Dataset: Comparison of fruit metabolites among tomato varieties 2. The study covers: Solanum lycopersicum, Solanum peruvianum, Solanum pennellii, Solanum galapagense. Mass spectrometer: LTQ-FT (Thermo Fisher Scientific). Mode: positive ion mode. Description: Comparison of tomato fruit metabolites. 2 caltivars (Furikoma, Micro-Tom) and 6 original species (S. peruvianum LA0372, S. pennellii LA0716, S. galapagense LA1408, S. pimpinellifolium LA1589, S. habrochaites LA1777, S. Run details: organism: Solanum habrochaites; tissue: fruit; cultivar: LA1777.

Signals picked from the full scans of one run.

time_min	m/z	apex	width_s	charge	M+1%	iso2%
25.06	252.217	3.9e4	15	-	-	-
25.06	679.165	3.6e4	9	1	34	-
25.06	581.317	1.3e4	13	-	-	-
25.06	238.201	1.1e4	8	-	-	-
25.09	810.447	6.7e3	6	-	-	-
25.12	265.143	3.5e4	6	-	-	-
25.12	427.196	2.5e4	8	-	-	-
25.12	610.294	1.4e4	48	-	-	-
25.17	236.184	5.5e4	8	-	-	-
25.17	593.259	5.2e4	8	-	-	-
25.17	239.212	1.8e4	49	-	-	-
25.17	509.259	1.7e4	7	-	-	-
25.17	379.033	8.8e3	31	-	-	-
25.17	1101.661	8.4e3	32	-	-	-
25.20	142.097	6.9e4	28	-	-	-
25.20	625.307	4.9e4	7	-	-	-
25.20	249.206	3.0e4	34	-	-	-
25.23	435.222	3.0e4	7	-	-	-
25.23	294.264	8.0e3	39	-	-	-
25.26	266.232	3.3e4	10	-	-	-
25.26	430.243	3.2e4	13	1	31	-
25.26	810.875	1.1e4	47	-	-	-
25.28	378.040	3.1e4	7	-	-	-
25.34	370.168	3.2e4	12	-	-	-
25.34	607.266	7.8e3	12	-	-	-
25.37	430.244	7.1e4	8	1	14	-
25.37	825.427	5.6e4	7	-	-	-
25.37	1021.490	3.4e4	7	1	71	-
25.37	233.154	3.2e4	19	-	-	-
25.37	395.206	3.0e4	12	-	-	-
25.37	251.164	2.4e4	8	-	-	-
25.37	436.229	2.3e4	8	-	-	-
25.37	1125.685	1.0e4	10	-	-	-
25.37	1120.729	8.9e3	20	-	-	-
25.37	810.451	6.7e3	8	-	-	-
25.39	516.244	5.3e4	8	-	-	-
25.39	499.217	2.2e4	13	-	-	-
25.39	1016.521	1.5e4	7	2	117	-
25.39	1102.664	6.8e3	29	-	-	-
25.42	236.184	5.6e4	30	-	-	-
25.42	469.354	2.2e4	31	-	-	-
25.42	451.160	9.1e3	16	-	-	-
25.42	545.944	8.0e3	10	-	-	-
25.48	207.159	1.9e4	32	-	-	-
25.48	198.185	1.3e4	22	-	-	-
25.48	143.118	1.3e4	31	-	-	-
25.48	541.265	8.8e3	6	-	-	-
25.50	379.038	6.9e4	74	-	-	-
25.50	378.039	3.1e4	7	-	-	-
25.50	540.604	1.2e4	68	-	-	-
25.53	235.182	3.5e4	25	-	-	-
25.53	224.186	2.7e4	12	-	-	-
25.53	689.169	1.9e4	10	-	-	-
25.53	467.227	1.4e4	9	-	-	-
25.55	922.411	4.1e4	10	1	55	-
25.55	405.285	2.9e4	6	-	-	-
25.55	610.294	1.1e4	27	-	-	-
25.55	199.029	7.2e3	19	-	-	-
25.57	266.233	3.4e4	28	-	-	-
25.57	395.206	2.8e4	6	-	-	-
25.57	413.217	2.8e4	7	-	-	-
25.60	142.098	6.1e4	8	-	-	-
25.60	810.900	3.2e4	104	-	-	-
25.60	611.276	7.4e3	9	-	-	-
25.65	415.232	7.7e4	10	1	26	-
25.65	224.186	2.3e4	16	-	-	-
25.68	965.459	2.4e4	7	-	-	-
25.68	253.180	2.3e4	8	-	-	-
25.68	432.259	2.0e4	7	-	-	-
25.71	142.097	7.0e4	27	-	-	-
25.71	284.127	5.8e4	5	-	-	-
25.71	324.207	9.5e3	16	-	-	-
25.71	380.042	7.9e3	24	-	-	-
25.73	541.615	8.6e3	16	-	-	-
25.76	567.248	3.0e4	6	-	-	-
25.76	378.039	2.8e4	8	-	-	-
25.76	376.028	9.6e3	12	-	-	-
25.79	892.400	2.1e4	12	-	-	-
25.84	481.206	6.5e4	9	1	24	-
25.84	413.216	6.1e4	9	-	-	-
25.84	541.264	5.1e4	9	-	-	-
25.84	611.287	2.5e4	125	-	-	-
25.87	516.244	3.9e4	9	-	-	-
25.87	499.210	2.3e4	10	-	-	-
25.87	523.253	2.2e4	7	-	-	-
25.87	309.998	1.4e4	92	-	-	-
25.87	610.211	1.2e4	18	-	-	-
25.90	162.091	3.9e4	5	-	-	-
25.90	249.148	3.6e4	5	-	-	-
25.90	432.347	3.5e4	10	-	-	-
25.90	376.042	3.4e4	16	1	21	-
25.93	142.097	5.9e4	7	-	-	-
25.93	266.232	3.4e4	18	-	-	-
25.93	428.228	2.8e4	8	-	-	-
25.95	430.243	5.3e4	8	-	-	-
25.95	233.154	3.6e4	7	-	-	-
25.95	469.354	3.2e4	138	-	-	-
25.95	274.180	2.8e4	12	-	-	-
25.95	251.164	1.9e4	8	-	-	-
25.95	413.222	1.2e4	7	-	-	-
25.98	142.098	5.9e4	6	-	-	-
25.98	252.217	9.0e3	16	-	-	-
25.98	391.284	8.2e3	8	-	-	-
26.01	378.039	3.0e4	12	-	-	-
26.01	381.035	2.3e4	49	-	-	-
26.01	380.042	8.1e3	18	-	-	-
26.03	1495.780	1.1e4	16	-	-	-
26.03	607.265	1.0e4	37	-	-	-
26.06	235.182	3.4e4	11	-	-	-
26.08	377.041	7.0e4	71	-	-	-
26.08	540.938	1.0e4	18	-	-	-
26.08	1118.685	7.6e3	18	-	-	-
26.11	198.185	1.8e4	33	-	-	-
26.11	545.944	1.3e4	12	-	-	-
26.11	294.264	1.0e4	25	-	-	-
26.16	922.411	5.3e4	15	1	54	-
26.16	691.166	1.6e4	14	-	-	-
26.16	1101.660	9.9e3	29	-	-	-
26.19	142.097	7.4e4	6	-	-	-
26.19	627.258	4.5e4	8	1	32	-
26.19	689.169	2.1e4	12	-	-	-
26.19	224.186	1.7e4	12	-	-	-
26.19	315.146	6.7e3	9	-	-	-
26.21	315.137	1.2e4	8	-	-	-
26.21	233.154	1.1e4	8	-	-	-
26.21	199.029	8.5e3	55	-	-	-
26.29	467.227	2.7e4	12	-	-	-
26.29	239.212	1.3e4	36	-	-	-
26.29	470.357	8.6e3	17	-	-	-
26.34	142.097	5.9e4	4	-	-	-
26.34	207.159	1.5e4	43	-	-	-
26.34	540.620	7.1e3	18	-	-	-
26.37	351.201	6.1e4	6	-	-	-
26.37	545.943	7.7e3	9	-	-	-
26.39	415.232	2.0e4	8	-	-	-
26.42	236.184	5.3e4	11	-	-	-
26.42	541.264	4.6e4	10	-	-	-
26.45	376.042	3.5e4	46	-	-	-
26.50	493.207	2.5e4	8	-	-	-
26.50	143.118	1.2e4	64	-	-	-
26.50	143.101	7.8e3	48	-	-	-
26.50	1123.639	7.0e3	10	-	-	-
26.53	269.175	1.4e4	8	-	-	-
26.53	1120.727	1.3e4	62	-	-	-
26.56	481.207	5.3e4	8	-	-	-
26.56	516.244	5.3e4	8	-	-	-
26.56	499.210	3.7e4	8	-	-	-
26.56	274.180	2.2e4	5	-	-	-
26.56	224.186	2.0e4	36	-	-	-
26.56	463.197	1.6e4	7	-	-	-
26.59	344.149	2.3e4	8	-	-	-
26.59	239.212	1.8e4	31	-	-	-
26.59	380.042	7.1e3	21	-	-	-
26.61	267.159	3.4e4	8	-	-	-
26.64	377.041	7.3e4	16	-	-	-
26.64	309.998	1.5e4	16	-	-	-
26.64	685.275	1.4e4	7	-	-	-
26.64	195.088	8.2e3	12	-	-	-
26.64	294.264	7.4e3	10	-	-	-
26.67	236.184	5.9e4	28	-	-	-
26.67	541.281	2.7e4	10	-	-	-
26.67	607.264	7.6e3	28	-	-	-
26.69	142.097	6.8e4	34	-	-	-
26.72	265.143	4.0e4	10	-	-	-
26.72	470.357	1.2e4	88	-	-	-
26.72	810.448	7.6e3	25	-	-	-
26.75	198.185	1.6e4	24	-	-	-
26.80	207.159	1.5e4	18	-	-	-
26.83	1119.691	6.7e3	14	-	-	-
26.86	143.118	9.8e3	18	-	-	-
26.88	310.201	3.0e4	8	-	-	-
26.88	249.206	3.0e4	25	-	-	-
26.91	714.551	9.2e3	26	-	-	-
26.93	142.097	7.3e4	19	-	-	-
26.93	252.217	8.8e3	16	-	-	-
26.98	377.041	7.1e4	14	-	-	-
26.98	414.337	4.6e4	6	-	-	-
26.98	266.233	3.8e4	54	-	-	-
26.98	308.001	1.4e4	98	-	-	-
26.98	143.118	1.2e4	9	-	-	-
26.98	812.417	1.1e4	60	-	-	-
26.98	380.042	8.5e3	16	-	-	-
26.98	199.029	7.4e3	9	-	-	-
27.01	545.944	1.5e4	30	-	-	-
27.01	391.284	1.1e4	49	-	-	-
27.04	541.281	2.4e4	11	3	52	-
27.04	198.185	1.5e4	10	-	-	-
27.04	811.436	7.8e3	31	-	-	-
27.06	239.212	1.5e4	18	-	-	-
27.06	1101.661	1.1e4	92	1	108	-
27.09	377.041	7.7e4	55	-	-	-
27.09	294.264	8.5e3	17	-	-	-
27.14	142.097	7.4e4	12	-	-	-
27.14	810.375	1.4e4	60	2	71	-
27.14	1108.551	1.1e4	7	-	-	-
27.17	641.248	2.8e4	9	-	-	-
27.17	382.029	1.8e4	104	-	-	-
27.17	251.164	1.4e4	9	-	-	-
27.17	143.118	1.3e4	17	-	-	-
27.17	501.233	1.3e4	9	-	-	-
27.20	810.397	4.4e4	277	-	-	-
27.20	541.281	2.1e4	11	-	-	-
27.20	308.000	1.4e4	44	-	-	-
27.23	381.035	2.4e4	34	-	-	-
27.26	540.938	9.9e3	7	-	-	-
27.26	811.387	7.2e3	32	-	-	-
27.29	207.159	1.5e4	17	-	-	-
27.29	271.188	9.1e3	30	-	-	-
27.32	612.208	9.6e3	16	-	-	-
27.32	625.276	8.1e3	13	-	-	-
27.35	142.098	6.4e4	7	-	-	-
27.35	199.029	8.5e3	21	-	-	-
27.35	1101.731	6.6e3	16	-	-	-
27.38	378.025	1.2e4	16	-	-	-
27.38	565.228	1.1e4	13	-	-	-
27.41	236.184	6.7e4	13	-	-	-
27.41	198.185	1.4e4	23	-	-	-
27.41	143.118	1.4e4	66	-	-	-
27.41	451.160	7.4e3	11	-	-	-
27.44	224.186	1.9e4	85	-	-	-
27.47	541.281	2.4e4	23	-	-	-
27.50	575.248	3.7e4	7	-	-	-
27.53	426.191	9.8e3	7	-	-	-
27.56	198.185	1.3e4	16	-	-	-
27.62	142.097	6.3e4	11	-	-	-
27.65	607.265	1.1e4	14	-	-	-
27.68	540.604	1.6e4	88	-	-	-
27.71	1118.686	1.1e4	26	-	-	-
27.71	783.571	7.9e3	11	-	-	-
27.77	236.184	6.7e4	20	-	-	-
27.77	239.212	1.7e4	19	-	-	-
27.77	309.998	1.6e4	48	-	-	-
27.80	142.097	7.0e4	25	1	13	-
27.83	541.274	1.2e4	17	-	-	-
27.86	198.185	1.6e4	12	-	-	-
27.94	380.038	1.1e4	12	-	-	-
27.97	249.206	3.5e4	61	-	-	-
27.97	240.232	3.2e4	6	-	-	-
27.97	209.154	1.6e4	8	-	-	-
27.97	1120.727	8.0e3	15	-	-	-
28.00	378.038	3.6e4	85	-	-	-
28.00	540.604	1.7e4	33	3	63	-
28.00	207.159	1.2e4	52	-	-	-
28.00	609.241	6.7e3	73	-	-	-
28.02	309.998	1.8e4	38	-	-	-
28.02	811.437	6.8e3	17	-	-	-
28.05	266.232	3.7e4	24	-	-	-
28.05	198.185	1.6e4	22	-	-	-
28.08	382.029	1.8e4	25	-	-	-
28.08	612.207	9.9e3	31	-	-	-
28.08	391.284	8.6e3	50	-	-	-
28.11	541.281	2.2e4	38	-	-	-
28.16	142.098	6.0e4	11	-	-	-
28.22	239.212	2.0e4	79	-	-	-
28.22	610.302	7.4e3	19	-	-	-
28.25	378.026	1.7e4	9	-	-	-
28.25	810.874	1.3e4	26	-	-	-
28.31	381.035	2.2e4	14	-	-	-
28.37	540.938	9.9e3	19	-	-	-
28.40	382.029	1.6e4	12	-	-	-
28.43	540.612	7.8e4	138	-	-	-
28.43	142.098	6.3e4	7	-	-	-
28.43	715.554	8.8e3	19	-	-	-
28.46	376.042	3.7e4	30	-	-	-
28.46	812.419	1.4e4	21	-	-	-
28.46	610.211	1.4e4	17	-	-	-
28.46	811.381	7.5e3	12	-	-	-
28.48	470.357	1.1e4	10	-	-	-
28.51	142.097	7.4e4	5	-	-	-
28.51	267.236	6.8e3	17	-	-	-
28.54	236.184	6.1e4	11	-	-	-
28.54	811.435	6.7e3	23	-	-	-
28.57	565.228	1.1e4	14	-	-	-
28.60	266.233	3.6e4	25	-	-	-
28.60	309.998	1.5e4	27	-	-	-
28.60	470.356	1.0e4	11	-	-	-
28.60	612.208	8.0e3	20	-	-	-
28.60	819.413	7.4e3	21	-	-	-
28.63	377.041	8.4e4	75	-	-	-
28.63	224.186	1.8e4	33	-	-	-
28.66	142.097	6.9e4	29	-	-	-
28.66	378.038	4.0e4	44	-	-	-
28.66	249.206	3.0e4	30	-	-	-
28.72	379.038	7.4e4	27	-	-	-
28.72	377.036	1.4e4	11	-	-	-
28.72	810.949	8.2e3	32	-	-	-
28.78	313.237	2.9e4	20	-	-	-
28.78	198.185	1.5e4	39	-	-	-
28.81	376.042	4.2e4	23	-	-	-
28.81	541.281	2.7e4	46	-	-	-
28.81	348.274	1.6e4	16	-	-	-
28.81	810.877	1.5e4	64	-	-	-
28.81	609.242	6.9e3	16	-	-	-
28.84	812.420	8.1e3	21	-	-	-
28.87	207.159	1.1e4	48	-	-	-
28.96	249.206	3.0e4	14	-	-	-
29.02	1118.686	7.2e3	62	-	-	-
29.05	224.186	2.1e4	21	-	-	-
29.05	271.188	8.1e3	16	-	-	-
29.08	142.097	6.6e4	26	1	9	-
29.13	309.997	1.6e4	12	-	-	-
29.16	379.038	7.0e4	7	-	-	-
29.16	236.184	6.8e4	19	-	-	-
29.16	308.001	1.7e4	146	-	-	-
29.19	377.042	7.5e4	10	-	-	-
29.19	266.232	3.9e4	33	-	-	-
29.19	382.029	1.8e4	46	-	-	-
29.19	143.118	1.0e4	16	-	-	-
29.22	1495.777	1.1e4	17	-	-	-
29.22	294.264	7.3e3	18	-	-	-
29.22	810.342	7.1e3	21	-	-	-
29.28	541.616	8.7e3	25	-	-	-
29.28	236.186	7.2e3	9	-	-	-
29.30	381.035	2.5e4	14	-	-	-
29.30	309.998	1.6e4	14	-	-	-
29.33	376.042	4.0e4	18	-	-	-
29.36	271.188	8.3e3	38	-	-	-
29.39	236.184	6.7e4	18	-	-	-
29.39	224.186	1.8e4	29	-	-	-
29.46	142.098	5.3e4	16	-	-	-
29.46	1118.684	9.2e3	25	-	-	-
29.49	249.206	3.0e4	25	-	-	-
29.49	609.241	8.0e3	34	-	-	-
29.55	1086.608	1.6e4	11	-	-	-
29.58	541.281	2.9e4	39	-	-	-
29.58	810.935	1.5e4	172	-	-	-
29.58	811.436	6.9e3	23	-	-	-
29.61	379.038	8.1e4	53	1	11	-
29.61	239.212	1.6e4	45	-	-	-
29.64	377.041	8.2e4	48	-	-	-
29.64	382.029	2.0e4	16	-	-	-
29.64	834.408	7.5e3	18	-	-	-
29.66	818.913	1.8e4	35	-	-	-
29.72	1119.692	7.4e3	20	-	-	-
29.79	541.281	2.1e4	13	-	-	-
29.82	378.038	3.9e4	92	-	-	-
29.82	224.186	1.6e4	42	-	-	-
29.82	545.944	1.3e4	18	3	69	-
29.82	382.029	1.2e4	9	-	-	-
29.82	811.903	8.0e3	16	-	-	-
29.88	1322.085	1.6e4	9	-	-	-
29.88	233.153	1.5e4	7	-	-	-
29.88	1322.751	1.4e4	9	-	-	-
29.91	469.354	4.3e4	160	-	-	-
29.91	625.254	4.0e4	9	1	42	-
29.91	469.347	7.8e3	25	-	-	-
29.94	142.098	5.0e4	12	-	-	-
29.94	266.233	4.1e4	54	-	-	-
29.94	249.206	3.2e4	27	-	-	-
29.94	992.066	1.3e4	14	-	-	-
29.94	1120.728	1.2e4	60	-	-	-
29.99	236.184	5.6e4	9	-	-	-
29.99	316.285	5.5e4	7	-	-	-
30.02	625.274	8.4e3	14	-	-	-
30.02	380.042	8.0e3	18	-	-	-
30.02	810.947	6.7e3	9	-	-	-
30.05	811.436	7.9e3	12	-	-	-
30.08	142.097	6.0e4	51	-	-	-
30.08	382.029	1.2e4	12	-	-	-
30.11	1123.641	8.6e3	22	-	-	-
30.17	545.944	1.6e4	14	-	-	-
30.20	810.873	1.0e4	57	-	-	-
30.23	236.184	7.1e4	24	-	-	-
30.26	309.998	1.8e4	54	-	-	-
30.29	379.039	7.1e4	11	-	-	-
30.29	810.900	3.7e4	54	-	-	-
30.32	308.001	2.0e4	10	-	-	-
30.34	266.233	3.3e4	17	-	-	-
30.34	249.206	3.3e4	98	-	-	-
30.34	818.412	2.2e4	16	-	-	-
30.36	810.948	7.3e3	24	-	-	-
30.44	541.281	2.9e4	67	-	-	-
30.44	1102.664	8.8e3	32	-	-	-
30.46	381.035	2.7e4	19	-	-	-
30.46	382.029	1.8e4	55	-	-	-
30.46	810.447	7.9e3	48	-	-	-
30.46	380.042	7.6e3	18	-	-	-
30.49	610.294	1.5e4	24	-	-	-
30.49	143.118	1.3e4	35	-	-	-
30.51	1495.768	1.5e4	20	-	-	-
30.51	553.261	1.1e4	19	-	-	-
30.54	540.604	2.0e4	22	-	-	-
30.60	469.354	4.0e4	11	1	41	-
30.63	142.097	4.8e4	15	-	-	-
30.63	224.186	1.7e4	16	-	-	-
30.63	540.939	1.5e4	13	-	-	-
30.70	381.035	2.5e4	22	-	-	-
30.73	782.552	8.5e3	52	-	-	-
30.76	309.998	1.9e4	27	-	-	-
30.79	379.043	6.6e3	15	-	-	-
30.82	142.097	5.9e4	31	-	-	-
30.82	143.118	9.7e3	11	-	-	-
30.84	239.212	1.7e4	60	-	-	-
30.84	343.295	1.6e4	7	-	-	-
30.84	541.615	1.0e4	32	-	-	-
30.91	377.041	8.3e4	42	1	11	102
30.91	228.269	3.2e4	5	-	-	-
30.91	224.186	1.5e4	19	-	-	-
30.94	142.098	4.9e4	7	-	-	-
31.00	290.175	1.9e4	10	-	-	-
